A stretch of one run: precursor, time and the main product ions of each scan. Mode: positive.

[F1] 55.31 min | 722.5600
>50%: 184.0179. 15-50%: 185.0333	364.2653	598.6230. <15%: 186.0491	359.2803	362.2227	388.2936	597.5701	704.5637	705.5575.

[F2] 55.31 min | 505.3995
>50%: 95.0863	123.1175	184.0726	446.2740. 15-50%: 93.0180	109.1012	128.1102	138.1509	144.0410	188.9108	270.8215.

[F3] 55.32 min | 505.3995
>50%: 487.5322. 15-50%: 364.3214	449.4440	459.3982	488.5279. <15%: 123.1086	221.1444	282.1971	283.0754	303.1743	345.3604	417.1672	441.3496	446.3665	448.4316	463.4857	469.4783	470.4405.

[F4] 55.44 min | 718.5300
>50%: 577.6147. 15-50%: 576.7208. <15%: 184.0911	575.6415	578.2401.

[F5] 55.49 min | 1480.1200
>50%: 720.6582	721.6646	758.6774	759.6710. 15-50%: 722.6530	760.6772	773.7992. <15%: 733.7283	734.7053	735.6654	736.7801	746.6765	747.7140	772.6852	904.7097	942.8304	1420.1069	1421.1863.

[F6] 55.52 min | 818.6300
>50%: 633.6992. 15-50%: 632.6998. <15%: 184.0923	631.7891	759.8037	800.6990.

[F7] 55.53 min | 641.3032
>50%: 624.2015. 15-50%: 267.2077	339.9208	585.4939. <15%: 307.3202	529.3412	584.4651	622.6540.

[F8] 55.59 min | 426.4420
>50%: 408.4471	409.4839. 15-50%: 366.4405	396.6517. <15%: 104.1112	109.0950	128.0487	155.1910	184.1776	244.8135	254.2930	326.8280	338.3738	362.2691	370.2840	380.4134	390.4196	411.3864.

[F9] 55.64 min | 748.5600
>50%: 390.3112. 15-50%: 184.0808	359.2917	730.7102. <15%: 185.1031	186.0687	388.4146	607.6954	624.6818.

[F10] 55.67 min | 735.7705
>50%: 184.0736. 15-50%: 185.0773	186.0781. <15%: 187.0814	368.3891	369.3916.

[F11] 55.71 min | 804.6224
>50%: 745.5724. 15-50%: 184.0508	605.6196	619.6265	621.5659	786.7253. <15%: 504.5525	618.8000	663.6902	706.6901	744.6993	746.6471	787.7261.

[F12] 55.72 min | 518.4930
>50%: 264.2870. 15-50%: 500.5301. <15%: 265.1457	272.2773	280.2826	488.5651.

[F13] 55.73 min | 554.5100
>50%: 536.5255. 15-50%: 537.5056. <15%: 184.2184	239.1887	282.2897	283.2885	297.2722	310.3373	311.3580	494.5290	498.4624	518.5956	519.5237	522.5135.

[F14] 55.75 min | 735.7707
>50%: 184.0736	368.3893. 15-50%: 185.0772	186.0779. <15%: 125.0002	187.0818.

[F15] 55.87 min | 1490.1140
>50%: 732.6417	758.6476. <15%: 706.7074	733.6131	746.6757	759.7493	772.6287	784.6953	843.7656	915.6736	941.7963	1431.2867.

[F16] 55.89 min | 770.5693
>50%: 184.0840. 15-50%: 629.6377	710.6012	711.5990. <15%: 586.6089	587.6199	709.6582	727.6068	752.7063.

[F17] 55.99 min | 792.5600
>50%: 184.0736	264.2691. <15%: 95.0859	121.1016	125.0002	252.2687	282.2799	607.5587	651.5350.

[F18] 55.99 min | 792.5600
>50%: 607.6748	651.6385. 15-50%: 606.6984. <15%: 184.0799	264.2950	605.6830	608.4948	612.7191	630.7150	733.5854.

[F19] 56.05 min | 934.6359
>50%: 577.6086	916.8285	918.1282. 15-50%: 360.3522	545.4644	551.4913	618.5443	730.5426	748.8315	757.9800	777.7623	794.4912	804.7383	872.8833	876.8778	898.7554	899.6854	906.6700.

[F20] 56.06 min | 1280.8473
>50%: 983.6569	984.6676	1040.6484. 15-50%: 896.6174	927.6013	928.5566	952.5652	1008.6526	1039.8735	1096.4431. <15%: 731.5225	732.4243	818.1172	872.4657	873.6749	899.8317	900.7134	1007.6394.

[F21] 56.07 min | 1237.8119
>50%: 651.4442	660.4276	663.4034	758.8746	867.6866	918.5367	1146.1708	1220.0033. 15-50%: 492.3035	604.3115	623.6487	715.4844	761.4574	765.9829	956.3253	1033.8364	1050.2498	1065.2368.

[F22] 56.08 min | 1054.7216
>50%: 568.6258. 15-50%: 550.6819	730.6576	892.7820. <15%: 892.0177	1036.8694.

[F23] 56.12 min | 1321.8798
>50%: 784.6868. 15-50%: 956.8472	1030.8905. <15%: 576.5278	724.1033	742.4664	759.6274	785.6722	812.8690	978.5684	987.8373	1028.9391	1067.6476	1165.6786	1166.2825	1177.3268	1264.0331	1304.0322.

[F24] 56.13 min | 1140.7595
>50%: 654.7767	816.7958. 15-50%: 542.4291	580.2887	649.9166	723.4849	799.1248	862.5911	866.5304	896.4938	955.3246	960.8413	979.0228	1017.3844	1020.9116	1080.9933	1122.9797	1123.6868.

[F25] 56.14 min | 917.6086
>50%: 786.7070. 15-50%: 785.7375. <15%: 657.6654	772.6621	784.8325	787.5994	899.6643.

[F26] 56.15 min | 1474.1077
>50%: 716.6606	758.6791. 15-50%: 784.7485. <15%: 690.6741	704.8461	730.6740	732.6594	759.9553	772.8173	798.7742	899.7534	941.7847	1415.1936.

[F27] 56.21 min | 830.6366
>50%: 645.7185	771.5588. 15-50%: 184.0730. <15%: 631.7474	643.6367	644.7902	647.5955	770.4449	772.5742	812.7147.

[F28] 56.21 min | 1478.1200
>50%: 732.6228	746.6577. 15-50%: 720.7410	758.7454	760.6803	785.7043	929.7748. <15%: 692.6278	693.6652	719.7426	731.7118	747.6580	759.7860	772.7553	784.7848	786.7095	930.7335	1419.1663.

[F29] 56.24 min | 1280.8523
>50%: 927.4033	983.4803	1039.5165. 15-50%: 817.5763	899.7539	951.6381	1007.5699. <15%: 731.5175	787.5292	843.6279	871.4381	873.6361	895.4004	929.6711	985.7837	1038.1754	1063.7305	1095.6871.

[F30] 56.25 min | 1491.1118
>50%: 746.6745. 15-50%: 733.6597	758.6586	759.6941	760.7373. <15%: 707.6901	720.6473	732.6978	734.6648	747.6857	772.7695	773.6946	785.7849	786.7524	929.7463	942.6754	943.7185	1433.3472.

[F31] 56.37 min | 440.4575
>50%: 269.2834	315.3215	381.4702	382.6704	385.4480	424.4382. 15-50%: 128.9807	233.2089	283.2032	301.2918	321.3485	337.2666	353.2928	365.6812	367.2733	395.2578	397.4908	411.9904.

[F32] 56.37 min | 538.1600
>50%: 149.0450	299.0619	301.0591	417.0351. 15-50%: 151.0417	167.0557	281.0515	282.0518	283.0486	300.0627	346.9747	361.0263	416.0372	505.1055. <15%: 221.0841	223.0648	415.0365	520.5086.

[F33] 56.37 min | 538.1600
>50%: 521.1198. 15-50%: 505.1681. <15%: 281.0953	282.1014	283.0965	519.8652	521.8726.

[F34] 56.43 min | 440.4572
>50%: 314.3692	354.3825. 15-50%: 187.1931	194.2216	197.0590	368.6744	372.1740. <15%: 89.9215	138.1228	174.1395	201.2070	256.8668	285.7518	295.1117	361.7567	375.6794	378.4124.

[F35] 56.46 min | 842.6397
>50%: 184.0734	657.5809. <15%: 95.0858	116.8880	194.0050	202.8362	278.7004	283.0981	319.2927	320.2903	323.0086	339.2921	371.1114	441.4429	556.2508	590.0436	732.8282	800.8971.

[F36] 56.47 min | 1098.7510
>50%: 612.6346. 15-50%: 774.6486	936.7795. <15%: 498.4974	594.6209	784.7045	785.7109	935.5813	1081.0120.

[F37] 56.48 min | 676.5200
>50%: 311.2582	312.2617	313.2647. 15-50%: 184.0735	285.2425	286.2456. <15%: 95.0856	97.1013	121.1012	135.1166	266.2852	267.2878	287.2487	340.2938	341.2959	364.2622	365.2646	366.2678.

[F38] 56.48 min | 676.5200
>50%: 364.3205	365.3080	366.2903. 15-50%: 312.2869	391.3092	535.5927	658.5915. <15%: 285.2856	286.3244	311.2694	313.2827	336.2447	337.3040	390.2884	392.3149	657.6537.

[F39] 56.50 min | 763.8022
>50%: 382.4612. 15-50%: 578.6165. <15%: 184.0883	185.1168	577.6368	623.6306	705.6554	721.5742	745.6991.

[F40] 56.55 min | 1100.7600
>50%: 613.7237	614.6942	759.7773	938.8115. 15-50%: 595.7069	596.7382	612.6709	758.6661	775.7408	776.7186	937.9036	1082.8180. <15%: 498.4665	499.4338	594.6884	774.7913	920.8505	936.6801.

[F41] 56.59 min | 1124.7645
>50%: 638.7742. 15-50%: 441.1050	452.5370	534.3292	620.7919	785.5876	811.8269	1047.9897	1049.1276	1091.5631	1106.8859	1107.9438. <15%: 447.1953	498.4700	499.7629	519.4254	825.5530	1027.2758.

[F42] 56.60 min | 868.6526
>50%: 184.0733. 15-50%: 294.0890	307.2632	683.5972. <15%: 95.0855	111.0136	341.9294	353.1512	413.7102	563.1000	830.4346.

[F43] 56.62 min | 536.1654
>50%: 299.0622. 15-50%: 149.0451	167.0557	281.0516	344.9769	359.0290	415.0370. <15%: 221.0846	223.0639	225.0432	239.0951	326.9662	341.0177	355.0703	503.1076.

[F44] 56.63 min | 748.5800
>50%: 184.0455. 15-50%: 185.0380	364.2672. <15%: 186.0808	385.3127	388.3787	390.3766	624.6398	730.7406.

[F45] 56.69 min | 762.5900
>50%: 184.0582. 15-50%: 185.0010. <15%: 186.0338.

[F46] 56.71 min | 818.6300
>50%: 633.6586. 15-50%: 632.6617. <15%: 184.0087	631.6359	634.5165	677.5917	759.6187	760.7545	800.6449.

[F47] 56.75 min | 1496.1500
>50%: 734.6791	735.6770	760.7396	761.7010. 15-50%: 736.6613	762.6868. <15%: 748.7017	749.6944	750.7152	774.6900	775.7277	776.7639	917.7563	918.7239	943.7198	944.7723	1436.2567	1437.2246.

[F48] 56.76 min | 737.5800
>50%: 184.0735. 15-50%: 185.0773	186.0779. <15%: 125.0000	187.0813.

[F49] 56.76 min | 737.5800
>50%: 184.0829. 15-50%: 185.0546	186.0396. <15%: 186.9619.

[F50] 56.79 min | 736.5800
>50%: 184.0392. 15-50%: 185.0404. <15%: 186.0423.

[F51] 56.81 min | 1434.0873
>50%: 716.6426	718.6932. 15-50%: 732.7722	734.7462	760.7010. <15%: 483.6661	591.5153	701.7086	719.5643	724.6929	730.6398	840.8510	901.6641	947.9883	959.7910	1133.9426	1389.2455	1391.4469.

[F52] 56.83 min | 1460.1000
>50%: 184.0735. <15%: 106.8945	107.9080	219.8266	249.1897	374.7884	663.7224	728.6164	734.5445	1156.4830	1163.6335	1167.6968	1185.1605	1262.9308	1269.2631	1371.5671	1403.3241	1417.3558.

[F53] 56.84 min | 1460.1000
>50%: 760.7209. 15-50%: 589.6654	718.0566	718.7080	744.8530. <15%: 480.3727	720.7679	730.6984	732.5369	742.6520	747.0623	757.0386	761.5818	785.0963	804.0576	1052.0570	1207.6105	1281.9962.

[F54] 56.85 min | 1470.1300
>50%: 734.6620	735.6663. 15-50%: 736.6561. <15%: 748.6870	749.6702	750.6648	917.6440	918.7345	919.7921	1410.2290	1411.3312.

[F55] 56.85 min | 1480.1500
>50%: 718.6489	719.6550	734.7238	746.6498	760.5924	761.6537. 15-50%: 720.6487	735.7174	745.7091	762.7211. <15%: 733.9548	744.7871	747.7197	774.7847	775.7079	944.8004	945.7275	1421.2107.

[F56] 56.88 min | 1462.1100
>50%: 184.0735. 15-50%: 308.0660. <15%: 102.9613	125.0007	192.0855	242.9320	405.9325	486.7601	537.7572	579.7838	744.1603	993.3858	1150.6887	1157.2762	1198.2509	1247.1417	1269.6859	1298.3304.

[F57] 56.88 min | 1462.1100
>50%: 718.6788	744.7975	884.6849	885.6932. 15-50%: 716.5945	732.6813	760.7404	761.6774	762.8465. <15%: 589.6343	719.7550	720.7924	728.4844	731.6908	734.9121	929.9244	931.0786	1403.2437.

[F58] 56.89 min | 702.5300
>50%: 390.3066	391.3017	392.2811. 15-50%: 684.6291. <15%: 311.2494	312.2675	313.2834	363.2740	364.2877	393.2213	561.6696.

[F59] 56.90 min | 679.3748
>50%: 323.2827	662.3843. 15-50%: 305.2859	321.9869	623.3850	661.6600. <15%: 184.0677	371.0918	538.6870	567.4114	660.4214.

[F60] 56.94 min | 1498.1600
>50%: 184.0736. 15-50%: 185.0772. <15%: 125.0000	186.0780.

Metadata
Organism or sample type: Homo sapiens
Instrument: LTQ Orbitrap Velos
Sample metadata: material: primary human airway epithelial cells; extract: MPLEx chloroform/methanol, lipid phase; method: lipidomics, positive mode, LC-MS/MS, LTQ Orbitrap Velos; time: 48 h; treatment: icMERS-CoV infection
Title: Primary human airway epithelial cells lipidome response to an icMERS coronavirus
